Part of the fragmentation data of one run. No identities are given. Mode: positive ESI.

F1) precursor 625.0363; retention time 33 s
622.0289  100
623.0320  34
540.0062  15
477.9896  6
558.0172  5
541.0092  4
475.9929  4
393.9710  4
455.9871  3
413.9772  2

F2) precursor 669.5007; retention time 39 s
622.0289  100
602.0236  23
623.0413  18
540.0025  14
621.9094  8
558.0206  7
477.9922  6
455.9910  5
655.9370  5
475.9950  5

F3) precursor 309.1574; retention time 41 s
181.0503  100
225.0764  94
275.0928  81
231.0643  51
260.0672  24
242.0570  16
182.0490  16
276.0950  15
220.0349  14
129.0244  13

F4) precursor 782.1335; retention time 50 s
144.0807  100
622.0290  17
161.1061  17
145.0839  13
623.0336  4
117.0716  3
146.0890  3
217.1226  3
602.0260  2

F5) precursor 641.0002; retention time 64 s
602.0242  100
603.0277  24
582.0136  15
455.9906  13
601.9539  9
540.0111  9
562.0116  9
337.1980  7
518.0189  6
583.0289  5

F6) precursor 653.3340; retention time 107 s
653.3359  100
602.0193  12
313.2095  6
334.1631  6
622.0223  5
291.2222  5

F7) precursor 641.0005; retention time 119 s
602.0250  100
603.0258  19
540.0054  17
582.0144  17
518.0062  14
393.9694  10
562.0071  10
619.9783  8
637.9831  8
455.9831  7

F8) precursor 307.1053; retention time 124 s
261.1015  100
262.1057  24
307.1051  15
146.0616  14
167.0626  5
233.1075  4
188.0690  3
130.0673  3
248.1008  3
209.1168  3

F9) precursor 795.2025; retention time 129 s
263.1393  100
110.0712  34
310.1396  17
264.1451  14
209.1042  12
311.1385  9
421.1822  9
372.1627  9
213.0887  8
464.2163  7

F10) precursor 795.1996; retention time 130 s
263.1393  100
110.0711  62
310.1386  22
264.1425  20
464.2156  15
155.0778  11
492.2214  11
372.1638  11
527.7340  10
213.0858  10

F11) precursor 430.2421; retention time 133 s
216.1233  100
159.0679  26
123.1186  10
430.2449  8
102.0901  6
217.1272  6
180.9874  6
309.2312  6
124.1073  5
361.0530  5

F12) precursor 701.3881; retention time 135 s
701.3905  100
644.0076  9
602.0414  4
622.0027  3
622.0510  3
229.0446  3
255.0295  2

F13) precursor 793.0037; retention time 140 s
263.1384  100
110.0717  45
310.1417  20
264.1436  16
464.2141  15
311.1387  15
350.1469  11
655.2855  11
527.7356  11
382.1833  11

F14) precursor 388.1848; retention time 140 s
191.0697  100
388.1873  57
133.0625  43
353.1523  15
137.0736  15
221.0868  11
192.0746  10
250.1188  10
370.1889  9
112.0870  8

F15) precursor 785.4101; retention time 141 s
785.4180  100
263.1394  12
235.1194  11
580.2647  5

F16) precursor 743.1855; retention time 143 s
298.1505  100
741.3813  79
216.0960  78
133.0833  73
177.1115  63
540.0000  59
440.2201  58
323.1283  47
705.9742  46
602.0107  46

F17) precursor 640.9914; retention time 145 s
602.0235  100
582.0162  28
603.0379  14
517.9999  10
339.2177  9
435.9881  6
391.9675  6
393.9807  6
455.9866  6
622.0405  6

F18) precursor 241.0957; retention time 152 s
181.0758  100
199.0873  69
154.0650  43
168.0566  35
182.0785  11
151.0304  10
227.0782  8
200.0796  6
133.0811  6
116.0590  6

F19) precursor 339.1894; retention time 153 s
164.0702  100
136.0753  47
165.0728  15
130.9800  6
189.0153  6
170.9906  5
219.1064  5
250.1487  5
166.0790  5

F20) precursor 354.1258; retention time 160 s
210.0380  100
253.0802  89
221.1076  69
354.1273  31
211.0398  21
222.1102  17
254.0788  16
279.0929  16
247.1207  9
209.0313  7

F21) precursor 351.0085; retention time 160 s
210.0378  100
253.0766  64
221.1080  52
279.0903  18
247.9309  13
209.0289  10
247.1154  7
327.1669  7
271.9311  6
84.9599  6

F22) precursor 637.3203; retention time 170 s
344.1731  100
343.1646  32
345.1779  18
469.2538  15
346.1753  6
512.2379  6
513.2401  6
470.2654  6
602.0283  5
329.1455  4

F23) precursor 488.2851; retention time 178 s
196.1072  100
178.0950  29
488.2819  19
197.1107  12
474.3614  8
184.1096  8
110.0692  7
275.0499  7
189.0454  6
251.0835  6

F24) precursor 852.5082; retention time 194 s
852.5086  100
622.0222  2
227.0326  1
431.3318  1
120.0779  1

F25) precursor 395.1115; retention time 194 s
257.0421  100
258.0466  35
377.0997  33
245.0460  26
339.2233  11
395.1148  11
378.1033  9
337.2072  8
229.0482  8
319.1925  8

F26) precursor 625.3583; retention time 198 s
622.0289  100
623.0323  33
540.0057  14
477.9895  5
468.2494  5
558.0175  4
541.0079  4
475.9926  4
393.9704  3
593.3320  3

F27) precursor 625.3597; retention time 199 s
622.0291  100
623.0323  32
540.0066  13
558.0170  5
477.9891  5
468.2485  4
541.0098  4
393.9711  3
593.3340  3
455.9862  3

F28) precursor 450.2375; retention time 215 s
325.1532  100
430.3308  56
431.3384  25
326.1565  17
128.0703  8
450.2342  8
310.1299  8
250.1072  6
273.2171  5
160.0745  4

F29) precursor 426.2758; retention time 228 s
301.1899  100
426.2745  51
302.1929  25
300.1828  12
272.1523  10
273.1540  10
227.1526  8
122.0946  7
137.0566  6
123.0375  5

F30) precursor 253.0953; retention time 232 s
182.0952  100
104.0506  13
183.0982  13
106.0564  5
115.9561  5
179.0394  5
146.9946  4

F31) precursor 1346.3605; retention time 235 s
274.0924  100
204.0863  56
186.0762  47
292.1028  42
144.0667  20
126.0537  18
217.0822  14
197.0447  13
275.0958  12
138.0536  12

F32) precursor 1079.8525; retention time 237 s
274.0922  100
292.1008  33
204.0879  28
217.0825  24
189.0867  17
167.0358  16
138.0546  15
186.0753  15
197.0430  14
256.0809  12

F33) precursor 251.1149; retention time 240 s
182.0490  100
134.0457  47
165.0225  12
183.0511  10
194.0479  7
167.0249  5
109.0531  4
184.0464  2
167.9148  2

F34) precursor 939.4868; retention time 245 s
571.3239  100
549.3418  52
572.3265  34
550.3497  22
425.2669  10
573.3271  9
446.2328  8
300.1810  8
448.2626  5
271.2037  4

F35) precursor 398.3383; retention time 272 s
398.3436  100
115.9604  15
396.3264  13
339.2152  9
133.9684  9
271.9354  6
186.9677  5
247.9359  4
337.2004  4
117.9569  4

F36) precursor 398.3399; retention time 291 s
398.3412  100
98.0961  1

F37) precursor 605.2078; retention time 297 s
480.1298  100
481.1319  21
315.0534  15
339.2196  6
479.1290  6
482.1367  5
406.0913  5
605.2082  5
407.1017  4
329.0254  4

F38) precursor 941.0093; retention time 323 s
187.1077  100
188.1115  15
129.1023  13
209.0930  12
499.2898  8
298.1399  7
316.1512  7
181.0975  6
242.1850  6
410.2350  4

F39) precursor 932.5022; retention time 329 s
187.1069  100
129.1031  15
499.2867  11
316.1478  11
298.1403  10
209.0929  9
188.1143  9
428.2493  7
84.0829  7
204.0861  7

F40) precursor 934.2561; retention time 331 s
187.1079  100
129.1022  15
209.0934  13
499.2853  10
298.1393  8
188.1119  7
481.2749  5
181.0955  4
187.0648  4
428.2534  4

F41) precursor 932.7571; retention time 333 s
187.1076  100
129.1025  26
209.0910  17
242.1898  7
188.1120  6
298.1397  5
316.1453  5
428.2459  5
720.3601  5
143.1158  5

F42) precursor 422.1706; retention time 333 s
263.0822  100
281.0941  28
264.0844  18
309.0836  17
291.0746  12
235.0899  9
206.0797  6
331.2057  6
310.0894  5
142.9397  5

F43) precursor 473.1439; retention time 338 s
473.1475  100
465.2547  13
435.2499  11
447.2292  11
413.2725  11
429.2335  10
123.0833  9
161.1346  9
135.1097  8
273.2205  8

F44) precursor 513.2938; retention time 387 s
457.2320  100
104.1058  49
311.2583  37
146.9830  27
184.0739  19
447.1818  11
311.1868  10
477.3159  9
240.0976  8
435.1823  8

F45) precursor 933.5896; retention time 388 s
494.3240  100
184.0728  40
495.3279  31
104.1078  11
476.3133  10
299.2546  5
317.9431  4
477.3199  4
462.2621  3
516.2958  2

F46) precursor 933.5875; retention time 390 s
494.3230  100
184.0723  45
495.3286  22
104.1081  13
476.3099  13
516.3103  11
622.0295  10
299.2608  9
494.2007  8
598.1943  6

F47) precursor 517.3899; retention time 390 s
184.0739  100
517.3875  90
457.2357  49
487.3710  23
104.1080  23
146.9790  18
458.2422  12
515.3593  12
311.2563  10
125.0019  10

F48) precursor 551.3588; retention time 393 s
180.1015  100
136.1125  54
259.1797  41
516.3852  31
181.1058  16
165.0922  13
426.2750  11
124.0733  9
300.1833  9
517.3876  9

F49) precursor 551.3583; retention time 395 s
180.1016  100
136.1123  57
259.1808  31
301.1848  17
426.2777  16
181.1039  12
300.1812  11
260.1835  10
516.3811  9
299.1704  7

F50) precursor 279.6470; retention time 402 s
184.0722  100
154.9421  47
198.9645  42
136.9283  40
124.9964  40
172.9514  36
104.1083  30
216.9772  24
162.9471  22
210.9694  18

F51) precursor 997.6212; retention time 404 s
184.0732  100
520.3423  42
521.3435  12
542.3224  8
185.0750  7
104.1071  3
522.3469  3
543.3218  3
502.3306  2

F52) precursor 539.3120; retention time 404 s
146.9814  100
337.2747  97
483.2474  56
240.0995  18
338.2755  10
147.1166  10
104.1054  8
175.1506  7
124.9967  7
97.0983  7

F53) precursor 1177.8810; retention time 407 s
357.2781  100
358.2819  24
375.2892  15
785.5917  7
339.2683  6
376.2922  4
786.5974  4
359.2843  3

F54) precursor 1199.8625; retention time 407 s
415.2812  100
416.2848  25
807.5734  11
433.2922  5
808.5740  4
417.2871  3

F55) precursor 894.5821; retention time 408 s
361.2733  100
502.2938  88
362.2769  28
484.2819  25
503.2944  22
330.2773  12
287.2347  10
216.0638  8
203.1776  5
485.2873  5

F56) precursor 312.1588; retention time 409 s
169.0648  100
141.0687  70
227.0698  34
197.0592  32
199.0767  21
131.0497  13
170.0687  13
142.0748  11
112.0766  6
198.0628  6

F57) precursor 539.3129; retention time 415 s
483.2474  100
104.1065  47
337.2736  21
146.9817  20
473.1970  13
502.3301  13
184.0740  10
337.2052  9
484.2524  6
240.0988  6

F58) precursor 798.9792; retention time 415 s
104.1065  100
483.2481  38
542.3195  21
502.3308  19
184.0726  14
520.3429  9
539.3168  9
337.2729  8
503.3336  7
105.1078  7

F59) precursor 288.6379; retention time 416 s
184.0732  100
256.0048  63
214.9407  58
125.0001  38
237.9924  35
272.9900  34
196.9293  28
252.9585  24
104.1044  20
181.0250  20

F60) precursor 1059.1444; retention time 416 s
542.3206  100
483.2503  48
104.1069  44
520.3385  30
544.3381  26
543.3238  19
184.0734  18
534.3541  7
484.2515  6
502.3286  5

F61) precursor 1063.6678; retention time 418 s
544.3389  100
520.3391  100
184.0731  60
104.1063  40
545.3444  29
521.3431  26
542.3217  14
1063.6653  13
526.3253  7
502.3295  6

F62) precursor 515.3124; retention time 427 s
313.2733  100
146.9821  59
459.2456  28
240.0963  16
184.0722  14
257.2510  7
162.9482  6
180.9552  5
314.2754  5
313.2069  4

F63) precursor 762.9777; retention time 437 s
104.1063  100
518.3221  36
459.2459  28
184.0740  27
478.3268  24
496.3398  20
519.3209  11
313.2694  10
460.2402  6
479.3323  5

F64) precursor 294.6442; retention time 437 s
256.0045  100
237.9929  55
214.9401  30
184.0721  27
196.9295  11
274.0135  11
272.9910  10
231.9320  10
258.0039  8
188.9261  8

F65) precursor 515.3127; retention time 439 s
459.2479  100
104.1065  47
313.2734  31
146.9818  18
478.3294  14
184.0736  9
449.1974  5
460.2516  4
479.3262  4
86.0966  4

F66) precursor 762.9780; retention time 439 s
104.1067  100
459.2481  26
518.3203  26
478.3306  18
184.0734  16
496.3411  13
313.2745  10
519.3256  7
479.3358  6
460.2517  6

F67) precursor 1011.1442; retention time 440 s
518.3210  100
104.1071  41
459.2483  37
519.3234  18
460.2514  6
510.3561  5
496.3400  5
1011.1415  4
515.3152  3
762.9820  3

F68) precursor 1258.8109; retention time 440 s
104.1067  100
518.3214  71
1011.1486  28
1010.6492  27
496.3387  22
510.3556  21
1013.6527  18
519.3253  15
1011.6527  15
459.2498  14

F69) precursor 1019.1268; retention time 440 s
496.3391  100
184.0737  36
497.3438  30
104.1069  30
519.3255  12
518.3226  11
478.3301  10
673.2440  8
459.2503  8
520.3286  8

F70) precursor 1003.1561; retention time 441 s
496.3398  100
518.3201  63
104.1066  48
497.3441  27
459.2477  26
184.0719  25
519.3268  17
478.3279  10
991.6708  7
510.3569  5

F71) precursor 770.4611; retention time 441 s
184.0730  100
496.3382  56
104.1065  44
478.3289  17
497.3432  14
378.9883  12
185.0754  9
459.2520  8
673.2510  6
552.2546  6

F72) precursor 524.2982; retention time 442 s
184.0737  100
478.3275  42
104.1071  21
496.2320  11
511.2418  11
282.0129  11
419.2526  10
479.3314  9
254.9607  9
496.3297  9

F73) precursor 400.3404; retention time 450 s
400.3445  100
85.0285  96
144.1026  37
341.2735  31
115.9614  19
239.2357  14
339.2216  9
117.9598  8
257.2499  8
116.9699  7

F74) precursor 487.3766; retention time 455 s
487.3719  100
313.2753  43
314.2810  18
121.0992  9
98.9854  8
161.1356  6
173.0181  5
192.1055  5
124.0875  4
194.9939  4

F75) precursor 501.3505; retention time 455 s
501.3560  100
184.0735  32
185.0777  25
499.3726  22
337.2719  19
459.2527  9
338.2751  8
181.0858  8
186.0790  7
335.2642  6

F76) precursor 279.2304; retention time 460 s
184.0717  100
112.9904  50
104.1085  48
125.0017  35
136.9290  33
198.9651  32
162.9483  30
228.9792  30
180.9601  30
216.9776  25

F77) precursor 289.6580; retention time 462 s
256.0048  100
184.0740  97
214.9404  81
196.9298  46
124.9996  46
237.9913  35
104.1074  31
272.9901  30
240.0988  28
231.9277  24

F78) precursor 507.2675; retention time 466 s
184.0736  100
104.1074  12
195.0031  12
313.2750  7
507.2708  6
165.0941  6
176.9910  6
269.0382  3
415.2218  3
314.2827  3

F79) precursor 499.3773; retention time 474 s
184.0737  100
499.3730  46
337.2714  18
185.0800  11
124.9970  8
469.3683  8
497.3244  7
104.1053  7
313.2686  6
415.3129  6

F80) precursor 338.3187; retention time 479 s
268.3004  100
338.3175  38
269.3030  20
268.2497  8
254.2836  6
314.2119  5
174.9933  4
310.3197  3
317.1711  3
209.0775  3

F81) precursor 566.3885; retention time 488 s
165.0907  100
427.3591  15
166.0969  13
205.1231  8
428.3611  6
151.0786  5
177.0919  5
358.2776  5
167.0996  4
191.1091  4

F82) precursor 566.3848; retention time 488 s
165.0911  100
427.3545  11
166.0950  10
205.1228  6
177.0905  4
179.1069  3
151.0744  3
426.3508  3

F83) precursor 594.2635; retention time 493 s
301.1534  100
180.1015  54
308.1264  44
594.2659  21
184.0725  17
302.1587  16
466.2322  13
467.2336  10
309.1275  7
299.1349  5

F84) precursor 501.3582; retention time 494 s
501.3554  100
499.3307  17
499.3807  12
256.1501  7
328.2894  5
381.7819  4
327.2677  4
105.0722  4
484.3849  4
366.7384  4

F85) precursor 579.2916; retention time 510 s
301.1423  100
302.1436  29
245.0785  11
268.0080  10
484.3478  8
301.1103  7
184.0740  6
315.1792  5
339.2199  5
488.2410  5

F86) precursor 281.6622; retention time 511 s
149.0224  100
184.0738  23
156.8938  13
98.9841  11
150.0312  10
104.1053  9
121.0358  9
181.0278  8
136.9297  8
172.9498  6

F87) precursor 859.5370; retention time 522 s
859.5397  100
104.1074  4
501.3426  4
622.0304  3
342.1482  3
193.1178  3

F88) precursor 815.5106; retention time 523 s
815.5107  100
184.0724  11
104.1083  7
524.3656  5
533.2524  5
102.0900  3
487.3678  3
487.3051  2
374.0985  2
554.5343  2

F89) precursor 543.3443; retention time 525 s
487.2782  100
104.1071  56
341.3022  30
146.9814  23
506.3612  18
184.0733  10
443.2550  6
240.1012  5
477.2281  5
488.2844  5

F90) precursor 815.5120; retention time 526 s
815.5106  100
524.3704  16
184.0715  15
104.1052  9
525.3724  6
506.3624  4
546.3506  3
487.2782  3
552.5020  2
580.2936  2

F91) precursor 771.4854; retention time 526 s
771.4837  100
104.1079  6
184.0768  4
506.3612  3
524.3777  3
613.2649  2
487.2789  2
102.0934  2
335.1989  2
507.3555  2

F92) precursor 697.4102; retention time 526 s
697.4148  100
639.4090  4
184.0692  2
104.1058  2
506.3551  2
97.0619  1
640.4227  1
658.3093  1
546.3470  1
179.1092  1

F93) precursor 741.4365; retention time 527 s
741.4394  100
683.4341  2
184.0701  2
104.1059  2
524.3779  1
325.1482  1
534.2762  1
487.2740  1
103.0392  1
371.2115  1

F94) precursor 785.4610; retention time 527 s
785.4636  100
184.0718  18
104.1081  8
524.3713  2
255.1156  2
365.1909  2
105.1122  2
540.2832  2
86.0991  2
262.0988  2

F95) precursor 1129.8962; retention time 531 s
359.2938  100
360.2973  24
341.2833  15
323.2731  5
195.1378  4
342.2874  4
149.1322  3
263.2004  3
209.1539  3
177.1642  3

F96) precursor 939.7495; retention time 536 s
639.4865  100
357.2307  44
640.4905  37
339.2202  21
358.2347  8
641.4944  8
375.2415  7
340.2236  4

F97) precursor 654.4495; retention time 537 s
336.1764  100
337.1801  65
355.1914  58
339.1828  26
354.1910  20
271.0848  14
334.1599  13
270.0909  13
356.1966  11
299.1167  11

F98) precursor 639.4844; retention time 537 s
339.2200  100
357.2307  93
358.2331  21
321.2094  19
375.2404  16
340.2231  15
639.4886  9
380.2486  4
359.2289  3
376.2419  3

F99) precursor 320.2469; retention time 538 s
121.0996  100
123.1200  77
111.0788  67
135.1180  64
110.9786  61
131.0801  59
160.9544  48
211.0984  47

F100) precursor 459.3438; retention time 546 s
165.0911  100
166.0934  15
137.0940  10
149.0932  5
397.2371  3
433.2741  3
457.3339  3
189.1646  3
150.0958  2
179.1127  2

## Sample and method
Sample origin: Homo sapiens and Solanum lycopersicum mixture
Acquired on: maXis
Sample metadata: extract: 70/30 methanol/water, SPE Oasis HLB; material: mixture of human serum (NIST SRM 1950), human fecal extracts and tomato seedling extract; serum percent: 75
Data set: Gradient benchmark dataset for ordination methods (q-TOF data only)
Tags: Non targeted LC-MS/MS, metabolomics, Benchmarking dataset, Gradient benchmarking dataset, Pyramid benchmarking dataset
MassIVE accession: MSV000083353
